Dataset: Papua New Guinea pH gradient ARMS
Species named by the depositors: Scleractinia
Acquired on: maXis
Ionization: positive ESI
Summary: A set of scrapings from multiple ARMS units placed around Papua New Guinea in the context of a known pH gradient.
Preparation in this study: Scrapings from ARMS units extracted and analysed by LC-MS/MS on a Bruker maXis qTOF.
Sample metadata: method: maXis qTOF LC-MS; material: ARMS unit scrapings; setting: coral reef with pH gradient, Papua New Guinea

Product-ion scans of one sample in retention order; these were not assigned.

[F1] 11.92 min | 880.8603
(158.9865,38), (217.1398,100), (218.1484,15), (226.9884,61), (227.9956,16), (242.9796,15), (265.9996,38), (271.0247,15), (294.9972,21), (378.9629,17), (404.9929,16), (431.0019,18), (446.9673,14), (470.0000,26), (498.9646,16), (499.0046,14), (514.9766,20), (538.0012,19), (566.9938,28), (568.9979,14), (605.9979,27), (606.1133,21), (608.9793,49), (634.9861,15), (674.0135,14), (675.0092,14), (713.0276,19), (741.9819,14), (744.8326,20), (745.6259,14), (747.0070,16), (809.9861,20), (841.8450,18), (852.0046,18), (857.9232,15), (878.0182,15)

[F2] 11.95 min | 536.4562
(95.1185,65), (107.1212,90), (109.1364,42), (119.1239,91), (121.1391,59), (133.1454,100), (143.1310,43), (145.1474,89), (147.1662,51), (157.1489,53), (159.0165,40), (159.1724,38), (161.1852,85), (163.1980,35), (169.1562,61), (171.1736,72), (175.2065,53), (177.2178,82), (183.1770,45), (185.1946,72), (187.2086,52), (189.2225,51), (197.1951,51), (199.2123,52), (201.2314,35), (209.1997,85), (211.2163,66), (227.2518,52), (239.2571,46), (243.2934,36), (251.2648,40), (255.2934,37), (267.2979,81), (269.3192,38), (291.3098,42), (444.5268,95)

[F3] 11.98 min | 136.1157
(91.0836,6), (93.0995,9), (94.0947,14), (95.1185,8), (103.0885,7), (104.0832,5), (105.0867,11), (106.1007,28), (107.1087,7), (107.8552,4), (108.1123,6), (109.1220,6), (115.0857,6), (119.1112,12), (120.1208,56), (121.1283,100), (122.1294,19), (124.1180,6), (134.1412,54)

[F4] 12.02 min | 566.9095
(91.0100,5), (159.0169,28), (227.0287,100), (228.0331,11), (363.0526,5)

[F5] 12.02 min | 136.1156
(92.0882,4), (94.0969,5), (104.0839,6), (104.1022,5), (105.0875,5), (106.0995,15), (107.1067,4), (116.0880,7), (120.1224,44), (121.1291,100), (122.1259,15), (124.1222,5), (134.1404,20), (134.1694,5)

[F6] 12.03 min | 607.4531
(106.9834,16), (130.0311,38), (159.0174,33), (198.0439,19), (201.0168,100), (201.1426,16), (202.1272,34), (227.0280,74), (266.0497,64), (268.2050,15), (269.0329,19), (269.3040,20), (281.2188,14), (296.3481,15), (311.0412,14), (337.0414,31), (339.2281,18), (355.0072,17), (363.0505,30), (401.1328,21), (402.0861,24), (402.3873,25), (431.1149,16), (447.0518,26), (448.0540,15), (481.2813,21), (506.4987,21), (541.0480,15), (572.0617,14), (590.8138,23), (599.5646,18), (603.0546,15), (604.7031,18), (604.9576,19), (605.6066,18), (605.7510,20)

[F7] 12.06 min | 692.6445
(150.1787,31), (159.0168,27), (174.0414,21), (201.0185,23), (216.9943,21), (227.0290,100), (228.1964,21), (234.9755,26), (266.0610,22), (268.0539,26), (285.0164,24), (287.0182,28), (307.3376,28), (311.3251,21), (337.0372,54), (353.0144,26), (353.3172,27), (355.1492,24), (363.0483,27), (385.2851,22), (392.3343,21), (399.0060,26), (405.0341,21), (431.0627,25), (437.3277,20), (460.5264,21), (471.1335,24), (478.0370,27), (498.8041,20), (517.6597,22), (541.0702,29), (571.0610,23), (609.6363,25), (625.6519,32), (625.7488,26), (690.7718,22)

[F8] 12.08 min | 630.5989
(146.0087,7), (159.0166,22), (161.1503,8), (175.2214,5), (198.0424,6), (201.0144,5), (205.2301,7), (227.0330,100), (228.0365,5), (271.0704,8), (295.0448,6), (349.3281,6), (350.3266,6), (351.3380,4), (353.0250,7), (355.0378,5), (363.0616,14), (364.4460,6), (427.0261,4), (431.0750,4), (436.7473,4), (448.0979,5), (531.6191,8), (561.6483,7), (565.4902,5), (575.6271,7), (576.5588,7), (589.7535,4), (627.7374,6), (627.8122,6), (628.7382,6)

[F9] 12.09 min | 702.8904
(159.0294,16), (227.0454,100), (295.0631,13), (363.0797,41), (431.0966,16), (699.8704,7), (700.8846,8)

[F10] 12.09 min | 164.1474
(94.1101,16), (103.0973,9), (106.1098,15), (106.8724,11), (107.1183,16), (120.1304,45), (120.1556,16), (121.1412,12), (121.9823,10), (122.1430,14), (133.1466,15), (134.1513,100), (134.9859,15), (135.1591,88), (136.1613,28), (138.1472,19), (147.1640,13), (148.1734,72), (149.1799,43)

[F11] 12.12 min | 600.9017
(158.1749,9), (159.0383,18), (159.1905,12), (177.0612,7), (195.1532,9), (201.0396,8), (217.2005,11), (227.0567,100), (228.0614,18), (229.0701,21), (266.0894,8), (285.0449,7), (295.0526,7), (295.0810,14), (296.3466,8), (363.0991,74), (367.2891,12), (397.0583,8), (427.4892,7), (431.1173,41), (431.4992,9), (432.1155,12), (432.1445,8), (433.1357,11), (437.1579,8), (463.3699,7), (499.1407,15), (544.7383,7), (562.1402,12), (567.1668,15), (571.1102,9), (571.1483,8), (571.2482,10), (574.1255,8), (598.6898,8), (598.7842,9)

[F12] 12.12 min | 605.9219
(112.0851,17), (123.0997,16), (130.0484,15), (133.0507,15), (159.0383,34), (198.0730,24), (199.0855,15), (200.1543,20), (201.0470,100), (202.0542,32), (227.0575,85), (228.0589,14), (233.0249,18), (244.0587,11), (265.0513,12), (266.0867,23), (268.2760,14), (282.0648,13), (305.3548,17), (325.3646,13), (337.0930,15), (362.4296,21), (377.3411,15), (402.1200,12), (426.0868,13), (431.1147,10), (473.6766,15), (503.1135,16), (524.6466,12), (535.7021,13), (539.6673,13), (562.8011,15), (564.7296,12), (567.6996,10), (572.8241,12), (573.5151,12)

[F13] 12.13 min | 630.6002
(91.0186,6), (159.0372,19), (201.0509,7), (201.1808,6), (205.2558,9), (227.0572,100), (243.0335,8), (287.0515,8), (295.0772,8), (311.0762,7), (313.0979,8), (325.3215,7), (353.0652,7), (354.0876,6), (363.1012,16), (411.2003,6), (421.1620,6), (431.1231,22), (445.4883,6), (447.4484,8), (492.7812,7), (516.7654,6), (522.8471,8), (532.3578,5), (543.6424,5), (562.7775,6), (563.7692,10), (564.7657,8), (591.6819,7), (593.8337,10), (599.0892,9), (622.9634,6), (627.8072,6), (628.7408,8), (628.8900,6), (628.9349,6)

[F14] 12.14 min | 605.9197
(91.0211,14), (106.9984,15), (130.0532,12), (159.0383,21), (176.0414,15), (191.1539,12), (198.0626,19), (201.0499,100), (212.0575,11), (227.0592,63), (227.1684,11), (228.0633,12), (240.2315,12), (243.0475,13), (266.0899,38), (267.2451,9), (268.2582,10), (295.0785,11), (305.1272,14), (319.3052,14), (325.3380,14), (334.0962,14), (337.0835,15), (354.1011,16), (363.1001,15), (366.4145,11), (367.0779,12), (369.0944,11), (379.4694,15), (433.3896,13), (468.4862,13), (535.7194,11), (603.7048,21), (603.8041,13), (603.8727,15), (605.9143,10)

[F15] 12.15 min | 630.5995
(107.1364,6), (135.0683,10), (141.0321,7), (159.0398,19), (159.1890,8), (185.0684,6), (203.1322,10), (217.0365,6), (219.0217,6), (227.0592,100), (244.0572,9), (247.0236,7), (247.2177,7), (270.1951,8), (293.0678,6), (295.0819,4), (321.3860,6), (346.3857,9), (357.2924,7), (361.0764,8), (363.1004,14), (384.4102,7), (441.5085,7), (445.1425,6), (496.3526,5), (548.0363,5), (560.7972,8), (561.6813,5), (561.8229,5), (563.7286,11), (563.7762,5), (591.8116,6), (611.8776,11), (627.7314,6), (627.8012,5)

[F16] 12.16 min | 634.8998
(159.0343,19), (227.0507,100), (228.0532,6), (295.0676,6), (363.0851,17), (431.0994,4)

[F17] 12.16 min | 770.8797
(159.0325,11), (227.0497,100), (295.0675,14), (363.0854,40), (365.0955,4), (431.1056,27), (499.1233,10), (567.1434,7), (635.1680,5)

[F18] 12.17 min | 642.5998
(91.0172,29), (131.0398,39), (150.1911,27), (151.1954,30), (159.0366,44), (175.2224,40), (193.2348,38), (198.0629,24), (227.0506,100), (243.0402,37), (244.0420,25), (263.0071,31), (266.0730,30), (305.0978,31), (321.3900,24), (341.2587,26), (373.3358,31), (376.1025,29), (383.4226,33), (393.4662,33), (395.3361,31), (431.0988,28), (437.3918,25), (446.1698,34), (447.1332,28), (459.3339,27), (516.0997,30), (537.2872,27), (597.6992,24), (608.6453,27), (622.8960,32), (623.8903,30), (639.7832,31), (640.7824,59), (640.9199,24), (641.0510,42)

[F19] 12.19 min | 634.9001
(159.0244,17), (227.0406,100), (228.0439,7), (295.0552,6), (363.0711,11)

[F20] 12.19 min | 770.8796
(150.1880,4), (159.0268,6), (227.0399,100), (228.0461,5), (229.0413,6), (295.0569,22), (363.0699,54), (364.0739,6), (431.0843,35), (432.0880,6), (499.0936,8), (567.1205,10), (635.1212,5)

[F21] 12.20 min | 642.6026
(123.1606,25), (150.1969,31), (159.0300,23), (201.0378,28), (217.0044,20), (221.2120,16), (227.0405,100), (237.0867,16), (243.0173,17), (244.0370,17), (299.3703,17), (301.3264,16), (305.0905,21), (311.1038,21), (327.3572,17), (328.3726,20), (353.1911,19), (363.0672,21), (369.0207,20), (375.0603,19), (379.0570,16), (383.4190,19), (407.0890,28), (431.0764,23), (435.0490,23), (449.0903,21), (449.1325,19), (455.3638,21), (500.0734,17), (573.6509,18), (622.8596,39), (623.8761,22), (639.7373,18), (639.7861,22), (640.7491,69), (640.8824,29)

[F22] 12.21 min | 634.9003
(159.0184,40), (227.0306,100), (228.0363,4), (295.0397,10), (363.0529,13), (431.0652,6)

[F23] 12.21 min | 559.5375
(130.0348,25), (149.1020,26), (159.0257,50), (215.0379,30), (216.9955,30), (218.9957,38), (227.0297,100), (229.0361,14), (253.2787,22), (285.3530,14), (299.3024,22), (318.2726,27), (330.9644,21), (353.0152,20), (357.2916,23), (365.2253,17), (367.0345,18), (393.4443,13), (416.8324,15), (450.3966,18), (489.0078,16), (505.4927,17), (519.6522,20), (520.6100,13), (553.0145,17), (555.3105,18), (556.2679,20), (557.5597,17), (559.5449,16)

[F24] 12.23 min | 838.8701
(159.0203,10), (227.0254,78), (228.0332,7), (266.0514,5), (295.0370,18), (344.9869,4), (353.0041,5), (363.0491,67), (364.0492,4), (365.0465,6), (431.0585,100), (432.0548,14), (433.0631,5), (481.2201,4), (499.0667,28), (500.0693,9), (501.0703,5), (501.1148,5), (567.0695,17), (635.0864,7), (702.7250,6), (704.0818,5), (767.8075,4), (771.1341,5), (816.2411,5)

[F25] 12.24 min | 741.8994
(91.0075,15), (107.9998,16), (150.1746,17), (159.0196,28), (201.0173,45), (227.0273,87), (236.0765,16), (244.0332,13), (266.0510,100), (269.0272,14), (269.0547,17), (272.2166,13), (273.2751,18), (293.2592,13), (295.0310,13), (334.0613,34), (337.0340,38), (337.0910,16), (363.0509,21), (374.3236,15), (402.0755,15), (405.0564,13), (431.0573,21), (432.0621,15), (437.3369,14), (470.0721,19), (470.5253,13), (473.0431,22), (489.0020,15), (499.0648,28), (570.4722,16), (615.7660,13), (672.8328,16), (673.8588,14), (697.8894,18), (739.8549,15)

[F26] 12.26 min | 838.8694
(91.0133,5), (150.1802,5), (159.0153,14), (174.1821,4), (227.0263,67), (228.0250,4), (266.0484,5), (295.0355,28), (317.0353,5), (363.0484,61), (431.0605,100), (432.0576,12), (433.0396,4), (433.0695,6), (489.0290,4), (499.0663,28), (500.0723,11), (501.0677,7), (516.1449,5), (567.0812,27), (610.1339,4), (635.0881,6), (641.0511,4), (701.6129,5), (703.1049,13), (771.1143,8), (835.9358,4)

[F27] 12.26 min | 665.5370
(159.0123,12), (201.0139,12), (218.9863,12), (219.0423,14), (227.0258,100), (243.0053,12), (257.0511,12), (265.2114,18), (266.0582,13), (284.0341,13), (287.0041,13), (295.0354,34), (301.3006,16), (310.1021,16), (327.0117,11), (327.3357,12), (337.0439,12), (340.4123,14), (353.0193,11), (355.0269,13), (362.4010,14), (363.0496,22), (383.3986,14), (400.4879,14), (423.0133,12), (429.3732,16), (431.0623,60), (441.4473,13), (499.0856,21), (503.2878,11), (528.4912,11), (599.4722,14), (653.0743,16), (662.8251,20), (662.9856,17), (663.8295,24)

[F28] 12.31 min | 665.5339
(91.0211,10), (150.1781,9), (159.0132,40), (193.1845,8), (199.0213,12), (216.9915,10), (227.0276,100), (228.0331,13), (230.9974,13), (256.0219,13), (258.9998,10), (266.0458,18), (295.0335,22), (305.3192,8), (339.4097,9), (352.1157,11), (353.0190,13), (363.0486,33), (364.0388,10), (391.2414,10), (395.1292,12), (405.0349,10), (431.0589,12), (432.0599,9), (496.4177,9), (499.0713,8), (553.5058,8), (557.0519,9), (589.7079,11), (635.0872,10), (650.8483,11), (662.8251,26), (662.8555,18), (662.9662,10), (663.8302,20), (663.9609,10)

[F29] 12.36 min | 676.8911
(105.8465,27), (106.9840,25), (130.0270,21), (150.1822,23), (159.0142,22), (201.0171,23), (227.0253,100), (266.0509,78), (267.0610,20), (271.0574,29), (295.0414,21), (337.0331,74), (338.0425,20), (363.0493,78), (371.1017,26), (380.0431,21), (391.0455,17), (402.0675,38), (403.1912,17), (405.0479,41), (406.0821,21), (410.4903,21), (431.0628,23), (447.0410,17), (448.0619,21), (451.5055,17), (470.0745,18), (473.0578,50), (526.5591,19), (567.0709,19), (569.5479,18), (607.4638,20), (652.0793,21), (658.7959,17), (673.8717,35), (674.8720,41)

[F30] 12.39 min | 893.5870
(91.0023,13), (161.0190,16), (216.9815,19), (227.0215,100), (228.0305,16), (266.0358,13), (266.0571,16), (353.0201,15), (363.0406,32), (402.0586,16), (421.0127,27), (431.0536,31), (522.7464,13), (539.4158,41), (539.4943,18), (540.4227,29), (541.4068,19), (543.5427,14), (570.3116,15), (583.4058,15), (583.4340,21), (601.7406,20), (609.0773,17), (614.4467,23), (615.4514,49), (616.4550,31), (674.8770,16), (677.0781,14), (745.1479,15), (756.7553,16), (761.0599,26), (773.6868,14), (798.8076,18), (807.6362,14), (825.2559,14), (890.9013,17)

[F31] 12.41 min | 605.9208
(121.9588,11), (130.0324,18), (141.0066,10), (159.0193,12), (159.0230,17), (160.0052,14), (198.0325,9), (201.0161,100), (202.0166,13), (202.1213,11), (223.2093,11), (227.0232,63), (227.1071,16), (229.0279,16), (242.9987,12), (244.0264,9), (266.0459,87), (267.0516,9), (269.0330,11), (295.0341,15), (299.0145,10), (301.0194,10), (327.3302,10), (328.3396,14), (337.0531,9), (359.3776,16), (361.2933,13), (375.1079,10), (403.0909,10), (453.3508,10), (468.5601,11), (543.6122,10), (561.5844,13), (567.4440,12), (603.5437,12), (603.6166,11)

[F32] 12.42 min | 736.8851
(134.8757,8), (158.9965,10), (227.0062,100), (228.0143,11), (295.0082,24), (310.9947,9), (337.0150,12), (363.0124,62), (364.0250,8), (397.3683,9), (409.2802,9), (431.0183,26), (432.0271,10), (465.2838,9), (473.0052,11), (492.5136,9), (499.0179,29), (541.0284,14), (567.0299,39), (567.1898,10), (611.0143,8), (623.0534,8), (635.0308,21), (637.0172,13), (640.0148,8), (640.9971,9), (665.6870,10), (666.6527,9), (666.7241,12), (669.7556,9), (674.6624,10), (703.0422,27), (703.0821,11), (707.0493,8), (733.8051,9), (733.9432,10)

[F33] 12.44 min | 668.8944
(150.1569,11), (158.9721,45), (226.9677,100), (278.3095,8), (281.1189,8), (294.9606,11), (304.2548,10), (312.3235,12), (330.0893,11), (336.9406,12), (362.9620,49), (363.9708,8), (395.9192,12), (413.2040,9), (428.3088,8), (430.9479,47), (432.9511,14), (434.0327,11), (437.9016,10), (462.3911,10), (469.9756,11), (498.9441,12), (499.9249,18), (535.1965,10), (563.5023,10), (566.9304,30), (567.9265,10), (625.9306,9), (634.9242,19), (635.9458,14), (650.6587,10), (666.6017,11), (666.6923,10)

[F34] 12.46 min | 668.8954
(158.9713,15), (159.9866,7), (216.9373,6), (226.9640,100), (227.9642,6), (228.9656,8), (243.9511,9), (258.9082,6), (264.9541,5), (294.9496,21), (310.0032,11), (338.3157,6), (355.2072,8), (362.9448,41), (363.9477,13), (366.0085,8), (368.9042,6), (404.9431,6), (417.9339,7), (430.9376,89), (431.9295,8), (498.9344,35), (499.4247,6), (566.8190,8), (566.9280,28), (568.9296,6), (583.9286,6), (634.9148,8), (639.5540,7), (661.0677,9), (665.5757,8), (666.5549,8), (666.6216,6), (666.6675,6), (667.1712,8), (667.2894,6)

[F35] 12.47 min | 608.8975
(129.9912,33), (135.0136,19), (158.9788,13), (200.9621,100), (214.1060,13), (226.9597,80), (229.0231,15), (238.2648,19), (242.9456,20), (243.9510,37), (250.2680,34), (251.2685,15), (253.2994,16), (254.2569,30), (264.2677,16), (264.2767,16), (265.2784,19), (265.9756,16), (266.9958,13), (268.2757,25), (268.9488,36), (282.2953,18), (292.3177,16), (317.3029,18), (336.9531,28), (362.9518,29), (378.9334,19), (389.3405,13), (398.3141,21), (408.2821,16), (411.2110,17), (434.9317,17), (474.5024,13), (515.3346,14), (602.8749,15), (606.5428,22)

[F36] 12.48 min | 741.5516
(129.9949,18), (132.9954,22), (200.9623,54), (226.9641,100), (228.9779,38), (250.1354,23), (265.9779,68), (294.9745,28), (333.9661,17), (336.9532,57), (362.9538,28), (363.9477,17), (380.9740,19), (382.3271,18), (401.9619,71), (404.9360,26), (430.9259,20), (430.9587,28), (440.9961,16), (463.3016,20), (472.9351,24), (515.2126,16), (563.5023,19), (566.9138,16), (655.5283,26), (656.5111,17), (672.6934,19), (673.7004,19), (675.5769,18), (676.6429,26), (677.1401,19), (728.8614,23), (738.5489,17), (739.5444,17), (739.6581,16), (739.7609,18)

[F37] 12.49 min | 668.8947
(158.9891,42), (197.1678,13), (200.9814,10), (226.9892,100), (228.0047,11), (228.9915,9), (271.0248,8), (278.3214,9), (294.9903,11), (362.9854,27), (363.9923,9), (364.9879,11), (395.2384,10), (430.9845,65), (431.9802,8), (432.9985,9), (434.3746,7), (437.2708,8), (465.3006,8), (466.3187,7), (472.9742,7), (473.4202,10), (485.1853,15), (488.9366,10), (498.9886,31), (535.2494,8), (566.9869,16), (570.9672,9), (599.6382,9), (603.2455,10), (621.5282,8), (634.9909,26), (665.6286,21), (665.7301,10), (666.6361,7), (666.6857,11)

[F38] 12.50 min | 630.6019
(90.9872,8), (135.0680,8), (158.9894,35), (165.1562,10), (176.1004,8), (195.1468,7), (213.1583,10), (226.9900,100), (229.0005,10), (276.1705,7), (294.9849,9), (298.9520,6), (315.1828,5), (334.9973,6), (339.3538,9), (341.2006,6), (352.9623,8), (354.9844,8), (362.9756,9), (363.3546,6), (420.9565,8), (422.9803,6), (430.9937,8), (493.4935,6), (533.5240,5), (559.5865,9), (560.9131,8), (563.3906,5), (563.5609,21), (564.5661,8), (564.6196,5), (565.5848,5), (570.9987,8), (588.6420,9), (591.5749,7), (627.6359,6)

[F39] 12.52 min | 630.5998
(159.0088,46), (160.0578,10), (198.0237,11), (216.9911,11), (218.9754,11), (227.0149,100), (227.0484,11), (229.1166,9), (232.1849,12), (266.0417,8), (284.9999,8), (295.0223,13), (301.2960,11), (337.2830,9), (353.1701,10), (353.9861,9), (354.9980,13), (355.9925,11), (357.2480,13), (363.0287,19), (405.0298,8), (409.1221,9), (431.0417,11), (448.0408,8), (493.5286,18), (493.5647,8), (543.9792,14), (555.5299,10), (559.5343,10), (563.6294,22), (564.6418,12), (575.5331,8), (597.5626,10), (615.6718,11), (628.7421,9), (630.5995,8)

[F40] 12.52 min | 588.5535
(106.9813,48), (130.0245,98), (136.1462,66), (159.0110,68), (197.1256,52), (201.0074,55), (227.0136,100), (234.0479,67), (245.2167,57), (265.2112,37), (266.0426,44), (275.0745,49), (282.1479,51), (295.0198,57), (298.9786,51), (311.3427,31), (313.3585,32), (315.3242,40), (317.2003,66), (333.3247,47), (337.0282,52), (340.3863,61), (360.3510,47), (380.0265,48), (387.2821,51), (407.2762,64), (409.0537,56), (431.0404,53), (451.3543,34), (473.0532,49), (519.5571,66), (521.6098,38), (531.5488,60), (554.5123,46), (555.5440,78), (556.0038,68)
